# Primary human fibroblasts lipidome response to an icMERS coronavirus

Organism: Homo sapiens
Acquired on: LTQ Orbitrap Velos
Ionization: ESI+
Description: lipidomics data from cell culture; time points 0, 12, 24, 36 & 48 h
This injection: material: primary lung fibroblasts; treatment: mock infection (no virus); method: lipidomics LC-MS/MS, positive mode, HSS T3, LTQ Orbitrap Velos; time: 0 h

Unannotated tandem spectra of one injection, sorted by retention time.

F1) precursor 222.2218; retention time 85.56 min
204.121|999
205.245|630
164.108|275
180.075|251
178.227|146
181.965|133
138.107|126
166.150|114
117.153|112
162.982|108

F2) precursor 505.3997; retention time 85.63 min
487.521|999
445.321|256
447.361|244
488.535|233
417.383|163
431.342|124
237.178|95
497.348|93
459.458|91
439.727|77

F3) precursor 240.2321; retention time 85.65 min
180.976|999
180.073|996
182.050|648
86.121|560
222.202|440
223.197|411
155.049|380
194.160|293
154.186|256
141.072|145

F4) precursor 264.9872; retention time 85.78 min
222.977|999
264.987|698
223.978|676
224.979|244
221.993|77
247.971|20

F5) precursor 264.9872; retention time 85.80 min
247.222|999
132.062|715
133.122|602
223.160|254
221.256|211
134.037|178
219.223|165
166.892|127
206.149|127
246.303|114

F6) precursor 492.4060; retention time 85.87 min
447.356|999
474.438|759
432.109|356
475.395|297
433.300|251
449.029|135
270.270|125
483.983|123
445.906|101
407.170|99

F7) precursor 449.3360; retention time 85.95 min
431.390|999
290.082|758
291.101|708
142.100|438
389.342|383
391.226|280
141.162|269
289.083|192
364.036|189
309.253|184

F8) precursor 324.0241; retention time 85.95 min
264.987|999
264.003|436
222.977|177

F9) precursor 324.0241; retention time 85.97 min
264.994|999
264.010|883
306.354|483
307.268|307
305.338|164
179.951|164
266.132|121
179.034|102
151.111|75
288.351|61

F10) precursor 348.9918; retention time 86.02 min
331.269|999
330.395|417
288.906|354
291.070|248
86.088|193
340.251|193
179.138|182
303.249|144
177.207|127
235.099|115

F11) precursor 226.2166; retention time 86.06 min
166.101|999
86.057|912
208.196|863
180.114|297
167.073|272
209.174|175
155.092|168
140.099|158
154.110|139
123.098|130

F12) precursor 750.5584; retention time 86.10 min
626.775|999
732.719|652
390.340|353
184.004|237
364.385|224
668.404|202
733.786|168
692.606|162
361.320|143
479.527|137

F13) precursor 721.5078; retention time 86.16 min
703.894|999
661.475|947
184.108|684
663.468|590
704.825|443
679.145|407
662.418|406
703.084|378
677.151|319
597.720|222

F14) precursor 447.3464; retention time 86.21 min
289.121|999
141.058|821
307.195|326
85.058|247
99.047|174
148.971|67
429.477|34
431.256|24
83.048|21

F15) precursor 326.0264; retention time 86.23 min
266.989|999
224.979|470
266.005|410
223.978|75
222.994|36

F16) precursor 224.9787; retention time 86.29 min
178.976|999
207.154|780
183.963|256
151.042|201
183.135|176
168.181|171
165.104|163
182.153|91
197.063|91
208.114|87

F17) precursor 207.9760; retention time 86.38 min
208.206|999
208.170|436
207.976|226
207.182|47
207.198|37
206.975|34
208.096|34
208.136|24
207.147|16
208.120|11

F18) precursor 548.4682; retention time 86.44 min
475.443|999
531.497|868
530.521|727
490.408|331
540.194|312
489.391|246
488.583|177
471.314|158
463.529|135
474.221|131

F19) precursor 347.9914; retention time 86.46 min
330.406|999
329.367|710
331.375|648
263.168|576
289.162|423
290.170|415
288.159|368
218.169|326
178.219|232
277.280|232

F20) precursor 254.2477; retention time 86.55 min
236.176|999
100.089|967
237.105|631
169.158|523
194.129|522
195.161|395
150.099|260
219.277|236
226.157|228
164.202|214

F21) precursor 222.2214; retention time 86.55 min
222.221|999
164.958|102
162.925|35
180.069|18
204.138|14
138.022|10
161.929|8
162.058|6
182.969|5

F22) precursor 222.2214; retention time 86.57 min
162.156|999
205.129|798
180.037|600
204.143|539
181.203|400
166.040|299
207.051|229
165.076|205
144.946|187
182.017|181

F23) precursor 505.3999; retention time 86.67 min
487.430|999
496.988|428
488.420|362
445.516|326
420.395|276
447.237|218
417.145|175
207.105|161
469.554|156
463.508|142

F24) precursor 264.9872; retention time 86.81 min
222.977|999
264.987|716
223.978|687
224.979|267
221.993|72
247.971|25

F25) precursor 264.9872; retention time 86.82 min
133.070|999
132.156|959
247.177|859
219.101|266
209.140|236
248.128|198
207.151|182
163.165|163
229.261|161
246.226|130

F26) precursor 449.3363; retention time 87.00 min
431.371|999
291.238|950
290.287|884
140.965|644
142.148|451
85.092|326
391.131|324
389.198|308
309.271|292
364.173|231

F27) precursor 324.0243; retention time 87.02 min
264.050|999
265.087|898
306.274|531
305.312|238
266.082|182
307.327|171
209.188|159
180.054|141
179.167|138
282.194|80

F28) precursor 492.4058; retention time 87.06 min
447.254|999
474.367|581
433.211|198
475.334|178
270.289|164
434.268|143
407.186|112
432.304|84
430.369|74
484.033|72

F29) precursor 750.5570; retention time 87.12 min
732.650|999
626.687|944
733.704|651
390.340|497
184.018|418
690.418|346
185.019|246
609.558|234
663.716|201
559.543|185

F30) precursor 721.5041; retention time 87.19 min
703.703|999
183.935|623
705.579|386
661.321|324
595.675|272
702.776|249
633.666|205
663.341|204
704.850|194
575.714|192

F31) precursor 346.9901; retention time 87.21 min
329.349|999
330.251|345
289.076|332
287.196|272
205.225|236
209.166|157
257.188|139
320.252|120
305.954|117
151.161|115

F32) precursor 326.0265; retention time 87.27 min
266.021|999
267.031|428
308.354|265
309.325|117
268.253|67
269.281|45
263.100|43
241.123|42
168.206|36
240.208|35

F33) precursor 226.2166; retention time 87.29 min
86.118|999
166.088|804
208.242|734
100.110|359
167.192|349
180.119|323
141.094|319
168.191|150
184.062|147
185.015|137

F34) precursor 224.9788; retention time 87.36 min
207.110|999
178.995|876
165.116|307
183.918|275
168.153|174
183.133|173
197.088|167
182.029|92
208.225|83
165.974|83

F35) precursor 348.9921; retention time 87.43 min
288.983|999
207.961|309
170.858|300

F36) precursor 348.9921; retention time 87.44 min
331.357|999
291.164|749
289.226|408
264.213|278
123.138|215
265.197|183
113.034|170
247.171|169
179.125|168
89.103|167

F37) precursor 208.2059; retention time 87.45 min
208.206|999
166.159|7

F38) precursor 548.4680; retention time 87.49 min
475.501|999
530.530|687
531.532|649
489.370|496
540.177|368
490.429|238
488.423|201
306.183|139
463.223|93
513.340|92

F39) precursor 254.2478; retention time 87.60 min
236.201|999
100.068|557
169.122|232
212.066|205
155.157|198
168.092|189
237.220|179
194.132|179
208.197|155
195.098|148

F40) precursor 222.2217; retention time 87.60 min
222.222|999
164.958|115
162.925|37
180.069|19
204.138|16
138.022|12
182.969|8
162.058|8
205.974|7
120.011|7

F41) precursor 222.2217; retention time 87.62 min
204.197|999
205.139|776
180.175|697
162.083|433
181.097|351
163.077|282
194.184|240
181.944|223
207.046|170
123.996|110

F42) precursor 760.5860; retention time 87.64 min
184.023|999
743.695|87
742.849|68
505.264|53
700.653|32
430.122|30
701.645|30
431.267|27
725.660|23
503.245|21

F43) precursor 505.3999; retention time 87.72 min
445.292|999
447.195|926
488.529|698
420.452|537
497.038|531
469.490|486
439.508|431
417.272|389
475.449|365
446.256|338

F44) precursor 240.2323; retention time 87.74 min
181.058|999
180.001|887
181.979|567
222.176|510
194.183|365
223.185|210
72.073|128
137.117|111
168.203|109
179.056|100

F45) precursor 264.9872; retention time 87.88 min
222.977|999
264.987|723
223.978|640
224.979|250
221.993|69
247.973|28

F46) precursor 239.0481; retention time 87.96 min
178.964|999
221.205|342
133.085|160
197.123|154
177.104|84
181.082|72
179.981|61
178.037|60
196.199|51
193.198|44

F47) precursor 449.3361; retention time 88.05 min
431.392|999
291.119|748
290.167|650
141.187|625
391.269|458
289.103|338
309.338|309
389.367|301
432.486|248
308.355|182

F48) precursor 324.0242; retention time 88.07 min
264.145|999
265.126|847
306.266|491
266.107|487
305.371|291
307.311|191
179.019|144
282.221|106
278.159|93
169.161|92

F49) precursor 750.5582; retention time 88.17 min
626.692|999
732.757|988
364.359|980
184.073|452
720.473|281
608.578|245
387.397|218
479.422|215
690.329|209
665.448|176

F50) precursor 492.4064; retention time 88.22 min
474.558|999
447.371|960
475.415|503
432.315|462
270.215|444
483.972|216
407.188|201
473.927|200
456.754|193
390.198|174

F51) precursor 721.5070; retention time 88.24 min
703.781|999
661.473|730
183.998|541
685.948|434
573.399|416
705.686|389
704.872|374
597.636|366
596.377|340
678.575|272

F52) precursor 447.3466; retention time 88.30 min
289.097|999
141.074|822
307.219|356
85.074|220
99.051|163
148.958|73
429.499|31
431.147|31

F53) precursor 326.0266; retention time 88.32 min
266.099|999
267.012|445
308.322|327
307.336|73
309.299|67
291.283|67
252.237|54
269.155|40
265.218|38
208.111|38

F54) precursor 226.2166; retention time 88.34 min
166.091|999
86.086|915
208.141|647
100.041|635
167.217|574
180.158|362
72.037|343
141.149|279
209.210|277
140.108|218

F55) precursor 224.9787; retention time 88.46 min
224.979|999
166.957|103
179.027|27
138.001|18
196.966|11
162.001|11
183.113|9
164.922|7
105.033|6
184.969|6

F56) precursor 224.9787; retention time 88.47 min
178.990|999
207.175|916
183.962|224
183.126|204
165.118|136
137.143|112
167.027|108
169.093|62
208.997|58
206.265|57

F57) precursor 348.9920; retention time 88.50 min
288.984|999
129.010|321
346.751|291
103.037|276
330.253|272
166.791|263

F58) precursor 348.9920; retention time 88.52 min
331.315|999
289.153|425
291.031|354
307.292|198
261.196|169
330.282|161
192.965|123
195.223|119
321.377|119
267.123|103

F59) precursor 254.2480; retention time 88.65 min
236.211|999
237.196|711
169.142|300
195.247|288
194.206|276
168.176|237
187.062|161
226.132|156
164.177|154
210.110|137

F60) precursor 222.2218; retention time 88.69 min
222.222|999
164.958|135
162.925|27
180.069|19
204.139|13
205.975|8
138.023|8
162.059|7
106.904|7
120.011|6

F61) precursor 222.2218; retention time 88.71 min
204.156|999
205.201|993
180.217|812
181.033|497
162.905|490
152.071|360
162.057|356
166.070|268
207.067|216
209.247|162

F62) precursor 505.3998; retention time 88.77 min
487.489|999
488.423|510
497.194|421
445.216|375
447.344|330
387.748|167
469.219|144
345.678|135
461.451|131
446.217|95

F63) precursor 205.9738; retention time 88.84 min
206.190|999
205.974|278
206.154|137
205.169|38
206.119|27
205.132|17
206.096|13
206.131|12
206.222|9
206.081|9

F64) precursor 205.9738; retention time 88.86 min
189.008|999
187.986|363
177.045|269
163.079|233
121.017|226
178.104|182
164.962|123
162.127|121
145.001|96
149.004|82

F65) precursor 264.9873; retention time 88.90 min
222.977|999
264.987|723
223.978|671
224.979|258
221.993|77
247.972|26

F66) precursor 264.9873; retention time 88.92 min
247.248|999
132.002|888
133.042|743
223.075|325
180.989|261
134.077|215
221.130|168
191.154|140
151.087|140
206.984|139

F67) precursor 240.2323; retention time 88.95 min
180.991|999
180.019|787
181.970|642
100.080|429
222.183|418
223.173|287
154.116|171
212.137|146
168.121|135
141.097|131

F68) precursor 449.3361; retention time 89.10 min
431.422|999
291.243|524
290.189|376
142.157|296
141.090|286
289.105|271
391.319|184
309.250|175
308.296|164
99.071|133

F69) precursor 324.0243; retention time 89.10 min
264.987|999
264.003|426
222.977|176

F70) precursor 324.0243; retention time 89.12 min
264.031|999
265.144|763
306.312|455
305.159|234
307.236|204
266.165|181
180.144|100
293.365|81
282.231|80
289.352|71

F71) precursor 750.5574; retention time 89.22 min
732.718|999
184.152|906
690.580|768
626.668|754
665.595|497
390.453|441
707.209|437
609.763|337
733.804|309
392.437|229

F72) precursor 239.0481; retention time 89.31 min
179.035|999
221.226|303
197.129|131
181.116|84
133.069|75
193.196|73
196.146|71
178.211|59
222.187|54
195.172|46

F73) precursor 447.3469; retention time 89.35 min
289.071|999
141.009|681
307.164|285
85.045|216
99.030|143
148.975|53
431.013|33
429.391|25

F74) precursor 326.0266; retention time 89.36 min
266.989|999
266.005|406
224.979|346
223.978|55
222.994|25

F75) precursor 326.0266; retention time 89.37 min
266.000|999
267.021|475
308.268|271
309.310|82
291.307|82
307.371|75
240.274|40
284.270|33
268.016|32
239.230|31

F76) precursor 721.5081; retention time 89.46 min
703.728|999
184.068|549
663.419|449
595.546|434
603.731|426
712.909|420
704.770|352
598.182|324
521.377|284
661.490|281

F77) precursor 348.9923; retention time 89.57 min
331.339|999
291.073|318
307.208|246
177.081|194
289.091|178
233.204|172
330.342|168
267.073|168
195.063|132
252.126|112

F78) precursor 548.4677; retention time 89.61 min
475.468|999
531.531|685
530.620|629
540.062|378
489.383|310
463.364|263
488.327|221
306.380|167
490.402|164
464.310|155

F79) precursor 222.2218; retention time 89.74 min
222.221|999
164.957|125
162.925|35
180.069|19
204.138|11
161.928|10
162.058|9
138.021|7
205.974|6
180.102|6

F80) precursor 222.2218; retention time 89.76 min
205.173|999
163.008|987
162.111|969
180.131|751
165.126|639
176.081|272
207.181|220
208.973|219
141.143|214
181.049|211

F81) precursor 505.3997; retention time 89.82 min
487.528|999
488.512|359
497.008|355
447.305|264
443.412|135
437.056|117
432.821|117
420.285|112
389.434|109
470.749|101

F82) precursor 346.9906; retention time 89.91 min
329.278|999
287.230|462
219.232|347
303.178|284
265.169|219
151.097|156
207.093|153
330.169|143
319.280|136
147.119|121

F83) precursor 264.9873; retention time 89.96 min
222.977|999
264.987|734
223.978|685
224.979|268
221.993|70
247.972|24

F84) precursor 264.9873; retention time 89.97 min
247.282|999
132.137|638
133.140|573
248.181|152
246.243|147
181.104|133
205.128|127
177.139|127
207.040|126
208.265|117
